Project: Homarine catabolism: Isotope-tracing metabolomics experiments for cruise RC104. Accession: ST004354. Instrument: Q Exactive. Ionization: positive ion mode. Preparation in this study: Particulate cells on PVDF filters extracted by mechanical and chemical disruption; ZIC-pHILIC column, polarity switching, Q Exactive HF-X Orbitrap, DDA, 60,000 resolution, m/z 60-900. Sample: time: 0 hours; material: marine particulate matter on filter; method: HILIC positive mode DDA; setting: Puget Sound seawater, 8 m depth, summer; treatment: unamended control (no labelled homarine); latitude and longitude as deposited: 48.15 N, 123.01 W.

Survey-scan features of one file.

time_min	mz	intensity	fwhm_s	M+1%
18.01	243.2065	7.3e3	42	-
18.01	179.0102	6.4e3	7	-
18.03	115.5573	1.5e4	91	-
18.03	142.0479	1.4e4	27	-
18.03	123.3942	1.1e4	25	-
18.03	141.0064	8.8e3	77	-
18.03	222.9523	8.1e3	39	-
18.03	164.6118	7.9e3	118	-
18.06	117.1136	9.4e3	11	-
18.06	163.5244	7.7e3	129	-
18.06	259.0080	7.7e3	42	-
18.06	186.0164	6.9e3	10	-
18.08	315.9983	8.2e3	10	-
18.08	524.8961	8.1e3	33	-
18.08	158.1539	6.3e3	11	-
18.10	390.9392	1.2e4	264	-
18.10	104.0494	6.7e3	17	-
18.10	308.9901	6.6e3	50	-
18.10	353.9808	6.5e3	7	-
18.12	362.9269	8.3e3	24	-
18.12	315.0031	7.9e3	43	-
18.12	154.0049	7.6e3	27	-
18.12	329.9639	7.5e3	9	-
18.12	238.0347	6.9e3	24	-
18.15	75.0941	8.4e3	147	-
18.15	178.1225	7.5e3	21	-
18.15	98.9887	6.3e3	20	-
18.17	167.0126	7.8e3	27	-
18.17	179.0636	7.1e3	27	-
18.20	642.8864	7.9e3	12	-
18.20	183.0806	7.3e3	25	-
18.20	500.9472	7.1e3	21	-
18.20	470.9377	6.5e3	25	-
18.20	103.5513	6.4e3	17	-
18.20	74.0328	6.2e3	24	-
18.22	225.9839	9.0e3	50	-
18.22	647.8832	8.0e3	14	-
18.22	290.2687	6.9e3	10	-
18.22	241.9988	6.3e3	32	-
18.24	106.0378	9.2e3	83	-
18.24	361.9188	9.0e3	70	-
18.24	240.0141	6.6e3	14	-
18.24	384.4025	6.4e3	16	-
18.26	434.9291	1.1e4	95	-
18.31	224.9872	9.2e3	50	-
18.31	362.9270	8.4e3	11	-
18.31	83.0861	8.0e3	17	-
18.31	99.9709	7.5e3	35	-
18.31	145.0276	7.2e3	16	-
18.31	98.9845	7.1e3	14	-
18.31	192.9538	6.7e3	27	-
18.31	149.0596	6.6e3	8	-
18.34	294.9785	8.1e3	47	-
18.34	253.9521	7.7e3	17	-
18.34	230.0843	6.5e3	22	-
18.36	272.1424	1.8e4	173	-
18.36	415.9811	9.0e3	29	-
18.36	187.1262	8.1e3	56	-
18.36	309.9535	7.8e3	16	-
18.36	125.0469	7.5e3	23	-
18.38	95.0859	1.0e4	110	-
18.38	221.9865	6.4e3	11	-
18.41	132.9658	1.2e4	28	-
18.41	319.1141	1.1e4	29	-
18.41	103.0869	1.0e4	70	-
18.41	96.0448	9.4e3	81	-
18.41	396.3944	8.8e3	54	-
18.41	290.2686	7.8e3	7	-
18.41	352.2589	7.4e3	7	-
18.41	145.9854	7.1e3	18	-
18.43	215.0889	2.5e4	73	-
18.43	142.0478	1.2e4	8	-
18.43	255.9621	1.1e4	156	-
18.43	117.1024	1.0e4	42	-
18.43	663.8605	9.5e3	30	-
18.43	200.0341	7.8e3	58	-
18.43	354.9772	7.3e3	47	-
18.45	236.0737	1.7e4	106	-
18.45	330.9749	8.7e3	22	-
18.45	178.9626	8.2e3	18	-
18.45	83.0177	7.5e3	18	-
18.45	180.9975	6.7e3	36	-
18.45	289.9580	6.4e3	39	-
18.47	273.9393	7.7e3	10	-
18.47	174.9931	7.1e3	14	-
18.50	156.9825	2.6e4	22	-
18.50	123.3942	1.1e4	21	-
18.50	166.0733	9.7e3	11	-
18.50	142.1226	8.2e3	50	-
18.50	83.0393	7.7e3	17	-
18.52	123.0552	8.5e3	21	-
18.52	117.0660	6.9e3	31	-
18.54	142.0479	1.4e4	22	-
18.54	170.0682	9.0e3	8	-
18.54	74.5311	8.6e3	18	-
18.54	118.1227	7.1e3	44	-
18.54	98.9887	6.7e3	44	-
18.54	543.9408	6.7e3	14	-
18.57	178.0823	8.2e3	103	-
18.57	89.0602	8.1e3	45	-
